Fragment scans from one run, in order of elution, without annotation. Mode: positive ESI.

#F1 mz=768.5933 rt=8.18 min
184.051 1.00
185.054 0.06
489.242 0.16
517.275 0.11
765.458 0.92
766.462 0.56
768.593 0.08

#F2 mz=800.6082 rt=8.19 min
104.075 0.21
105.078 0.01
132.073 0.09
133.074 0.01
161.108 0.01
178.084 0.02
184.051 0.10
185.054 0.01
267.195 0.01
333.231 0.06
334.235 0.02
359.249 0.01
472.357 0.01
800.608 1.00

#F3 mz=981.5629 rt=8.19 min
679.332 0.07
680.337 0.02
681.341 0.01
705.346 0.03
706.356 0.01
819.513 0.01
981.563 1.00

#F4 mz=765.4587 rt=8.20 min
184.051 0.43
185.055 0.02
428.367 0.03
489.242 0.18
490.247 0.04
517.275 0.12
518.280 0.03
765.458 1.00

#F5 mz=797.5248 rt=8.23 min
104.075 0.72
132.074 0.35
178.084 0.08
184.051 1.00
185.054 0.05
333.232 0.13
359.249 0.05

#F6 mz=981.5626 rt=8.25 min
149.072 0.01
165.070 0.01
301.206 0.01
665.410 0.01
679.331 0.06
680.343 0.03
705.346 0.03
731.364 0.01
819.507 0.01
977.644 0.01
978.595 0.01
979.596 0.01
979.675 0.01
981.563 1.00

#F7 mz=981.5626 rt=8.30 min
653.314 0.05
654.320 0.02
731.363 0.07
732.366 0.02
819.510 0.01
820.494 0.01
979.651 0.01
981.561 1.00

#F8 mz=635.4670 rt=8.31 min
119.056 0.23
121.071 0.23
135.089 0.32
159.091 0.24
161.107 0.25
185.110 0.22
227.160 0.20
251.075 0.23
307.214 0.59
311.228 0.20
315.183 0.23
369.196 0.74
385.266 0.24
387.206 1.00

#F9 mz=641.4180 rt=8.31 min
262.238 0.07
264.254 0.05
280.250 0.05
355.177 0.16
357.196 0.08
369.195 0.17
387.206 0.31
388.210 0.09
500.480 0.11
502.494 0.06
518.489 0.13
520.504 0.06
639.419 0.32
641.418 1.00

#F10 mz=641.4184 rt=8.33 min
262.237 0.10
264.253 0.09
280.248 0.07
325.205 0.08
355.178 0.13
357.191 0.09
387.205 0.09
500.476 0.17
502.494 0.10
518.489 0.21
519.493 0.05
520.505 0.09
639.410 0.24
641.418 1.00

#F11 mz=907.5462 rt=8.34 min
104.074 0.03
184.051 0.03
653.315 0.02
657.348 0.06
658.358 0.02
738.458 0.03
741.459 0.05
765.454 0.02
778.492 0.02
851.513 0.02
851.558 0.02
904.603 0.05
905.599 0.04
907.545 1.00

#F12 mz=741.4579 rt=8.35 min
184.051 0.70
185.054 0.04
307.214 0.04
491.258 0.28
492.261 0.09
741.458 1.00

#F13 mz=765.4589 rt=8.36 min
184.051 0.85
428.368 0.06
491.258 0.13
492.265 0.05
515.260 0.12
516.262 0.04
517.270 0.04
763.500 0.07
765.458 1.00

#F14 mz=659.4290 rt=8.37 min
327.217 0.17
339.182 0.21
341.199 0.23
342.201 0.09
343.213 0.14
355.179 0.33
357.193 0.32
371.174 0.19
373.188 0.12
516.508 0.10
656.408 0.20
656.568 0.20
657.414 0.57
659.427 1.00

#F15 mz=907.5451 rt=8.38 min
132.076 0.01
184.051 0.01
309.230 0.01
631.334 0.01
655.331 0.08
656.338 0.03
657.336 0.01
738.455 0.01
741.458 0.01
745.488 0.02
746.492 0.01
851.546 0.01
905.616 0.01
907.546 1.00

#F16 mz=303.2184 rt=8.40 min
81.034 0.48
93.037 0.66
105.037 0.82
107.054 0.82
109.033 0.50
119.055 0.73
121.071 0.62
135.089 0.54
145.074 0.71
159.091 0.57
163.087 0.93
171.094 0.49
175.087 1.00
303.220 0.47

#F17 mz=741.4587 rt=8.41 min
184.051 0.71
185.054 0.03
489.242 0.15
490.246 0.04
493.273 0.12
494.278 0.04
741.457 1.00

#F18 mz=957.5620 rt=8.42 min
184.051 0.02
339.183 0.02
442.231 0.02
627.439 0.02
639.400 0.02
643.437 0.03
655.326 0.07
656.341 0.03
705.351 0.03
791.475 0.02
909.556 0.02
954.595 0.02
955.571 0.04
957.560 1.00

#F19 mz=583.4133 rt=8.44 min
119.055 0.94
133.073 0.57
143.058 0.67
145.073 0.77
157.076 0.92
159.090 0.61
171.094 0.78
173.109 0.83
183.094 0.79
195.096 0.58
197.111 0.68
207.096 0.65
209.112 1.00
223.129 0.55

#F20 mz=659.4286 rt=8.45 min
339.182 0.27
340.188 0.14
341.198 0.32
343.214 0.40
355.178 0.39
356.182 0.20
357.194 0.39
359.209 0.14
371.174 0.57
372.178 0.14
373.189 0.15
656.411 0.18
657.414 1.00
659.430 0.82

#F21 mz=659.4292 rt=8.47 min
327.218 0.20
339.181 0.36
340.189 0.21
341.197 0.40
343.213 0.41
355.177 0.48
357.196 0.51
371.174 0.57
373.190 0.24
389.185 0.20
656.404 0.23
656.573 0.21
657.415 1.00
659.430 0.97

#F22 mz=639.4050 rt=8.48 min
260.221 0.19
324.194 1.00
325.199 0.29
338.173 0.17
339.179 0.13
355.181 0.20
498.463 0.33
499.466 0.11
500.480 0.13
516.473 0.42
517.475 0.14
518.489 0.13
637.391 0.14
639.405 0.34

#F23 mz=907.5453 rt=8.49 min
184.052 0.01
313.264 0.01
347.084 0.01
651.302 0.03
652.303 0.02
659.363 0.07
660.364 0.03
661.369 0.01
745.494 0.01
746.495 0.01
767.472 0.01
768.474 0.01
905.559 0.01
907.545 1.00

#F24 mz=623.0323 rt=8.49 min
289.930 0.04
331.943 0.08
351.949 0.07
393.963 0.17
413.970 0.11
415.965 0.11
455.982 0.13
457.978 0.04
475.990 0.18
477.984 0.28
540.003 0.84
541.006 0.09
558.015 0.27
623.032 1.00

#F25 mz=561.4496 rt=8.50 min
105.038 0.10
107.053 0.08
121.071 0.12
131.057 0.11
133.072 0.25
145.074 0.12
147.090 0.20
171.092 0.12
213.143 0.26
231.156 0.37
232.161 0.11
305.200 0.22
313.262 1.00
314.264 0.18

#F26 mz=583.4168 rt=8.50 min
119.055 0.73
121.071 0.71
131.056 0.71
133.073 0.69
135.088 0.82
145.075 0.78
147.090 0.73
157.076 0.84
161.108 0.70
171.093 0.84
173.108 0.99
259.191 0.75
307.213 0.96
333.230 1.00

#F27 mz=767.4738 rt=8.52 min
184.051 0.20
185.054 0.01
307.215 0.01
333.231 0.02
491.257 0.16
492.261 0.05
493.263 0.01
517.273 0.11
518.278 0.04
767.474 1.00

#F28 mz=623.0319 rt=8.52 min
289.930 0.05
331.943 0.10
351.949 0.05
393.963 0.15
413.970 0.11
415.966 0.11
455.981 0.15
457.978 0.04
475.988 0.16
477.985 0.26
540.003 0.78
541.006 0.08
558.015 0.24
623.031 1.00

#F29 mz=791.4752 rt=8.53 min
91.005 0.01
104.075 0.02
184.050 0.09
243.067 0.02
333.229 0.01
515.260 0.14
516.260 0.05
517.273 0.14
518.277 0.05
519.282 0.01
788.581 0.01
789.573 0.01
791.474 1.00

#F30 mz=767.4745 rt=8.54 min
184.051 0.28
185.054 0.02
333.231 0.03
491.258 0.19
492.262 0.05
517.275 0.12
518.278 0.04
767.474 1.00

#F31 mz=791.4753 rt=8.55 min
104.074 0.02
161.105 0.01
184.050 0.16
243.068 0.02
333.232 0.01
515.259 0.16
516.264 0.06
517.274 0.17
518.280 0.04
519.282 0.01
731.497 0.01
788.580 0.02
789.551 0.02
791.475 1.00

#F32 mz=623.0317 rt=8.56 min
289.929 0.05
331.943 0.09
351.951 0.05
393.963 0.16
413.970 0.10
415.965 0.11
455.982 0.14
475.989 0.17
477.985 0.32
478.982 0.04
540.004 0.80
541.006 0.09
558.014 0.25
623.032 1.00

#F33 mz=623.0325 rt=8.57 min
289.929 0.05
331.943 0.08
351.951 0.06
353.944 0.05
393.963 0.20
413.970 0.12
415.966 0.11
455.980 0.16
475.989 0.16
477.985 0.28
540.003 0.85
541.006 0.10
558.015 0.27
623.032 1.00

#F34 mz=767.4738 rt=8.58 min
184.051 1.00
185.055 0.05
491.259 0.07
767.475 0.39

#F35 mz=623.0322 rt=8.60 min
289.928 0.06
309.205 0.05
331.944 0.11
351.950 0.07
393.963 0.21
413.971 0.12
415.965 0.10
455.983 0.17
475.989 0.18
477.984 0.31
540.004 0.85
541.006 0.10
558.016 0.29
623.032 1.00

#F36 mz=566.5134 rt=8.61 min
107.053 0.02
197.060 0.03
282.266 0.10
299.292 0.03
309.317 0.03
310.299 0.11
311.279 0.02
382.359 0.04
503.331 0.03
563.353 0.05
564.362 0.04
564.412 0.04
564.497 0.06
566.513 1.00

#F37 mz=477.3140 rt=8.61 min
97.069 0.03
149.073 0.04
153.029 0.20
165.067 0.46
166.071 0.09
171.038 0.04
184.052 0.09
365.184 0.26
366.188 0.06
474.346 0.05
475.311 0.25
475.360 0.07
475.402 0.03
477.313 1.00

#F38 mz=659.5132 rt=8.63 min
245.210 0.09
262.237 0.67
263.241 0.19
296.245 0.19
341.197 0.08
355.179 0.11
356.184 0.11
371.174 0.10
516.474 0.86
517.478 0.38
534.485 1.00
535.488 0.45
536.492 0.08
657.417 0.24

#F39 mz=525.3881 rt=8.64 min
79.020 0.03
104.078 0.02
140.053 0.02
157.074 0.02
184.051 0.02
224.184 0.02
289.161 0.02
325.205 0.04
522.347 0.02
522.591 0.16
523.367 0.08
523.597 0.09
525.388 1.00

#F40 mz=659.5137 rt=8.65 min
245.209 0.06
262.237 0.76
263.241 0.16
296.245 0.19
350.296 0.07
371.174 0.06
486.465 0.09
498.462 0.07
516.474 0.93
517.478 0.34
534.486 1.00
535.489 0.40
536.493 0.08
657.417 0.10

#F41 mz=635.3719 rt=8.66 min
105.037 0.04
121.071 0.05
135.089 0.06
159.092 0.05
309.229 0.13
311.226 0.05
315.180 0.05
321.170 1.00
322.174 0.22
337.168 0.21
339.182 0.08
633.149 0.06
633.444 0.08
635.374 0.04

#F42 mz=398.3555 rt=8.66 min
72.007 0.15
95.053 0.06
105.040 0.06
115.936 0.04
142.096 1.00
143.097 0.13
159.095 0.04
160.107 0.79
161.108 0.04
183.095 0.05
199.944 0.04
339.185 0.08
352.342 0.06
379.306 0.04

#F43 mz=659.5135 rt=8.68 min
262.237 0.79
263.240 0.16
292.251 0.07
296.246 0.20
350.295 0.07
486.464 0.08
498.463 0.07
516.475 0.91
517.477 0.38
518.480 0.07
534.486 1.00
535.489 0.39
536.492 0.07
657.416 0.12

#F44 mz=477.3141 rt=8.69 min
125.031 0.11
135.016 0.07
153.029 0.59
154.033 0.05
165.066 0.04
171.042 0.41
172.047 0.04
253.052 0.03
305.158 0.08
365.184 0.24
366.187 0.06
417.290 0.11
418.294 0.05
477.313 1.00

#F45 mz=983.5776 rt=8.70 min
337.168 0.02
355.179 0.02
373.190 0.02
525.389 0.02
526.383 0.03
655.330 0.04
731.365 0.05
732.362 0.04
821.530 0.02
979.648 0.02
980.696 0.02
981.604 0.03
981.693 0.02
983.577 1.00

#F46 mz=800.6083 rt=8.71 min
104.075 0.20
105.078 0.01
132.073 0.08
178.083 0.02
184.051 0.07
472.359 0.01
544.363 0.01
800.607 1.00

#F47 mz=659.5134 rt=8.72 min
262.237 0.68
263.241 0.16
296.246 0.21
339.181 0.07
355.178 0.07
357.195 0.06
371.174 0.13
486.464 0.08
516.474 0.92
517.478 0.30
534.486 1.00
535.489 0.38
536.491 0.07
657.430 0.29

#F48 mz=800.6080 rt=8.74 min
104.075 0.16
105.079 0.01
132.073 0.07
178.085 0.01
184.051 0.08
472.358 0.01
544.362 0.01
800.607 1.00

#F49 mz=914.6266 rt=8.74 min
257.210 1.00
274.238 0.45
275.224 0.40
280.250 0.83
376.312 0.36
394.323 0.67
536.480 0.23
554.492 0.98
555.495 0.44
572.502 0.99
573.506 0.39
734.559 0.34
896.616 0.29
911.565 0.29

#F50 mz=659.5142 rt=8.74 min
262.237 0.75
263.241 0.17
296.246 0.18
339.184 0.09
341.197 0.09
350.296 0.08
355.178 0.08
356.183 0.08
498.465 0.08
516.475 0.88
517.477 0.40
534.485 1.00
535.489 0.42
657.423 0.25

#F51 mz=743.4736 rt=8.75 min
184.051 0.13
185.054 0.01
307.212 0.01
309.230 0.03
313.262 0.01
428.367 0.01
489.237 0.01
491.257 0.13
492.262 0.03
493.273 0.12
494.278 0.03
495.287 0.02
561.447 0.01
743.473 1.00

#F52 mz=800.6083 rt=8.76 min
86.061 0.01
104.075 0.17
105.078 0.01
132.073 0.07
178.084 0.02
184.051 0.08
185.055 0.01
472.359 0.01
544.360 0.01
743.471 0.01
800.607 1.00

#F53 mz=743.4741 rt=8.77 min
184.051 0.28
185.053 0.02
307.213 0.01
309.229 0.02
313.260 0.01
491.257 0.15
492.260 0.04
493.273 0.12
494.274 0.02
495.289 0.02
740.484 0.02
740.562 0.02
741.559 0.01
743.473 1.00

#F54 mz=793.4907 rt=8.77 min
104.075 0.05
184.051 1.00
185.054 0.06
491.258 0.12
517.273 0.08
543.295 0.05
790.585 0.14
791.582 0.10
793.490 0.92

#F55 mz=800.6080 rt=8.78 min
104.075 0.21
105.078 0.01
132.073 0.09
178.085 0.02
184.051 0.09
472.360 0.01
544.362 0.01
800.607 1.00

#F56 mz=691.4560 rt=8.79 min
139.049 0.08
355.175 0.07
368.248 0.04
369.194 0.44
370.196 0.10
387.205 1.00
388.211 0.24
432.246 0.12
433.250 0.07
688.493 0.10
689.443 0.12
689.495 0.08
691.455 0.68

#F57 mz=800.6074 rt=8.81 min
104.075 0.21
105.077 0.01
132.074 0.09
133.076 0.01
178.085 0.02
184.051 0.09
472.357 0.01
544.364 0.01
800.607 1.00

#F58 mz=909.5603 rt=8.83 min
104.075 0.01
313.264 0.01
653.313 0.02
654.325 0.01
659.363 0.06
660.366 0.02
661.373 0.01
747.506 0.01
892.636 0.01
909.561 1.00

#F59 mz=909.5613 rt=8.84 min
313.262 0.01
653.315 0.02
654.323 0.01
659.364 0.06
660.365 0.02
747.509 0.01
748.516 0.01
892.626 0.01
909.561 1.00

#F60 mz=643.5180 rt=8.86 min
262.237 0.67
263.241 0.14
264.250 0.08
280.250 0.30
341.199 0.10
355.178 0.09
500.478 1.00
501.482 0.36
502.492 0.12
518.490 1.00
519.493 0.40
520.501 0.16
522.520 0.07
641.419 0.17

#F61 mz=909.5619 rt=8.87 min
207.976 0.01
259.155 0.02
313.261 0.01
653.317 0.02
659.361 0.06
660.365 0.01
661.369 0.01
738.537 0.02
747.505 0.01
769.488 0.01
892.634 0.04
893.640 0.02
907.595 0.01
909.561 1.00

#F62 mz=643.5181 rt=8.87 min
262.237 0.58
263.241 0.13
280.249 0.22
281.253 0.05
500.479 0.89
501.483 0.35
502.487 0.07
518.490 1.00
519.494 0.35
520.499 0.07
625.505 0.04
641.423 0.06

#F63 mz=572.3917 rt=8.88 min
202.101 0.10
220.114 0.05
248.112 0.19
249.114 0.05
266.123 0.14
288.108 0.03
348.133 0.05
400.237 0.16
401.243 0.03
460.261 0.21
461.267 0.07
512.369 0.14
513.371 0.04
572.391 1.00

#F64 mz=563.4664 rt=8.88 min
81.033 0.20
119.056 0.17
133.071 0.18
135.088 0.16
147.090 0.19
248.111 0.18
266.123 0.15
282.268 0.65
307.217 0.22
310.298 0.43
313.263 1.00
327.329 0.25
560.393 0.18
561.398 0.40

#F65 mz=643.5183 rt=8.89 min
262.237 0.65
263.240 0.14
280.249 0.24
281.253 0.05
334.299 0.04
500.479 1.00
501.482 0.38
502.486 0.07
518.490 1.00
519.493 0.38
520.498 0.08
625.506 0.04

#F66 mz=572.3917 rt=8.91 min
202.102 0.14
248.111 0.21
266.124 0.28
274.200 0.05
289.162 0.06
348.127 0.05
400.238 0.15
401.239 0.05
460.261 0.16
461.268 0.08
512.369 0.15
513.370 0.07
569.403 0.05
572.391 1.00

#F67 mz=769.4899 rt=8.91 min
184.051 0.41
185.054 0.02
339.278 0.04
493.273 0.16
494.276 0.04
517.275 0.12
518.276 0.04
625.519 0.17
626.523 0.10
627.526 0.02
769.489 1.00

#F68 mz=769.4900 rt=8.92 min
184.051 0.56
185.054 0.04
339.279 0.05
493.275 0.15
494.275 0.04
517.274 0.12
518.279 0.04
625.520 0.24
626.523 0.14
627.527 0.03
766.583 0.03
769.490 1.00

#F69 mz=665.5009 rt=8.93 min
129.974 0.15
147.987 0.89
329.101 0.06
357.099 0.05
389.125 0.05
538.516 0.14
539.520 0.05
540.473 0.85
541.477 0.35
542.478 0.06
558.483 0.93
559.487 0.39
560.491 0.06
665.500 1.00

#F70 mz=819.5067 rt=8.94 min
104.075 0.22
132.074 0.12
184.051 0.18
687.485 0.05
798.593 0.34
799.596 0.22
800.601 0.07
816.602 1.00
817.605 0.66
819.509 0.22

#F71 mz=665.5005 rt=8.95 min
129.974 0.18
147.987 0.88
300.278 0.05
538.516 0.13
539.523 0.05
540.473 0.91
541.476 0.38
542.478 0.06
558.484 0.95
559.488 0.41
560.489 0.06
663.458 0.04
665.501 1.00

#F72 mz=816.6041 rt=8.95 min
104.075 0.20
132.074 0.10
184.051 0.18
361.263 0.05
362.268 0.02
517.280 0.02
569.307 0.02
798.593 0.30
799.595 0.16
800.599 0.05
813.544 0.02
814.583 0.03
814.622 0.03
816.603 1.00

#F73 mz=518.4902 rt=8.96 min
79.019 0.05
95.052 0.05
96.048 0.06
97.067 0.08
109.070 0.07
262.237 0.20
263.243 0.06
280.250 0.46
281.252 0.10
334.300 0.11
500.478 1.00
501.481 0.50
502.487 0.08
518.490 0.41

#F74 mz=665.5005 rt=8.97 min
129.974 0.19
147.987 1.00
538.516 0.13
539.520 0.06
540.472 0.83
541.475 0.37
542.482 0.08
558.484 0.96
559.488 0.36
560.494 0.08
663.461 0.04
665.500 0.96

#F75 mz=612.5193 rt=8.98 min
84.993 0.15
95.051 0.02
144.075 0.04
177.140 0.06
193.136 0.02
195.153 0.07
239.219 0.04
257.232 0.04
295.177 0.06
297.193 0.23
298.195 0.05
609.418 0.03
610.503 0.16
612.520 1.00

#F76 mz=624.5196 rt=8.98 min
477.985 0.04
540.004 0.12
622.029 1.00
624.520 0.19

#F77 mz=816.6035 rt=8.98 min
104.074 0.17
132.073 0.11
178.084 0.02
184.051 0.20
361.263 0.04
491.257 0.03
569.307 0.03
687.488 0.02
798.595 0.29
799.596 0.18
800.598 0.05
814.568 0.02
814.626 0.04
816.604 1.00

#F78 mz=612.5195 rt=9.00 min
84.993 0.20
95.052 0.03
97.068 0.02
144.075 0.04
177.141 0.07
195.153 0.08
239.219 0.03
257.231 0.04
295.177 0.02
297.193 0.25
298.197 0.05
356.272 0.02
610.505 0.07
612.519 1.00

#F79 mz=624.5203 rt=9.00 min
477.985 0.05
540.003 0.12
622.029 1.00
624.520 0.20

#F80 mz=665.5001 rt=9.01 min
129.974 0.17
147.987 0.91
538.517 0.16
539.519 0.06
540.472 0.81
541.477 0.33
542.480 0.05
558.484 1.00
559.488 0.36
560.492 0.06
665.500 0.92

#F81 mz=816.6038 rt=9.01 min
104.074 0.19
105.078 0.01
132.074 0.08
178.083 0.01
184.050 0.18
361.265 0.08
362.272 0.02
472.358 0.01
798.589 0.28
799.597 0.17
800.602 0.04
813.562 0.03
814.622 0.06
816.603 1.00

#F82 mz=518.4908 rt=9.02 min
95.052 0.07
97.067 0.07
105.038 0.06
119.055 0.05
245.209 0.07
262.237 0.23
263.238 0.07
280.249 0.40
281.254 0.13
334.300 0.06
500.478 1.00
501.481 0.38
502.487 0.08
518.488 0.38

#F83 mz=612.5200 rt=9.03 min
84.993 0.18
97.068 0.02
121.071 0.01
144.075 0.04
177.141 0.06
195.153 0.07
239.219 0.04
257.231 0.04
295.177 0.01
297.193 0.24
298.195 0.04
356.270 0.02
610.505 0.03
612.520 1.00

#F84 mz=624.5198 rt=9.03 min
477.984 0.05
540.004 0.12
622.029 1.00
624.520 0.23

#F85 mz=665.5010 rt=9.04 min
129.974 0.14
147.987 0.84
300.276 0.06
327.218 0.05
538.518 0.16
539.524 0.06
540.473 0.87
541.476 0.31
542.478 0.08
558.484 0.95
559.488 0.35
560.490 0.09
662.451 0.04
665.500 1.00

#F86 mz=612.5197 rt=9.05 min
84.993 0.19
95.052 0.02
97.068 0.02
121.072 0.02
144.075 0.04
177.141 0.07
195.153 0.07
239.220 0.04
257.231 0.04
297.193 0.27
298.196 0.05
356.270 0.02
610.503 0.02
612.520 1.00

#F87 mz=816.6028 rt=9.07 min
104.075 0.20
132.074 0.09
178.083 0.02
184.051 0.14
185.053 0.03
361.265 0.06
745.495 0.01
759.525 0.02
798.594 0.31
799.595 0.17
800.596 0.04
813.549 0.02
814.617 0.07
816.604 1.00

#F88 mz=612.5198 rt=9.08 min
84.993 0.20
95.052 0.02
97.068 0.02
121.071 0.02
144.075 0.04
177.141 0.07
195.153 0.07
239.220 0.04
257.231 0.04
297.193 0.25
298.197 0.06
356.271 0.03
610.506 0.01
612.519 1.00

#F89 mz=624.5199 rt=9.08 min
477.985 0.04
540.004 0.12
622.029 1.00
624.520 0.21

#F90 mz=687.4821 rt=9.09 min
169.971 0.06
368.248 0.12
369.196 0.08
369.247 0.04
371.211 0.09
401.223 0.04
431.234 0.08
432.247 0.50
433.251 0.13
625.443 0.08
627.455 0.11
684.455 0.05
685.459 0.08
687.483 1.00

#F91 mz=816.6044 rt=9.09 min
104.074 0.20
105.079 0.02
132.073 0.12
178.083 0.02
184.051 0.15
361.266 0.06
362.267 0.02
745.487 0.04
798.592 0.27
799.596 0.16
800.605 0.03
813.552 0.01
814.603 0.08
816.603 1.00

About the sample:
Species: Sarcophyton trocheliophorum
Instrument: maXis
Setting: Wonder Channel
Latitude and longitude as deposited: 7.18 N, 134.36 E
Extract: dichloromethane-methanol (1:1)
Material: soft coral crude extract
Method: C18 reverse phase, ESI positive, maXis
Project: Sarcophyton coral samples from Palau
Tags: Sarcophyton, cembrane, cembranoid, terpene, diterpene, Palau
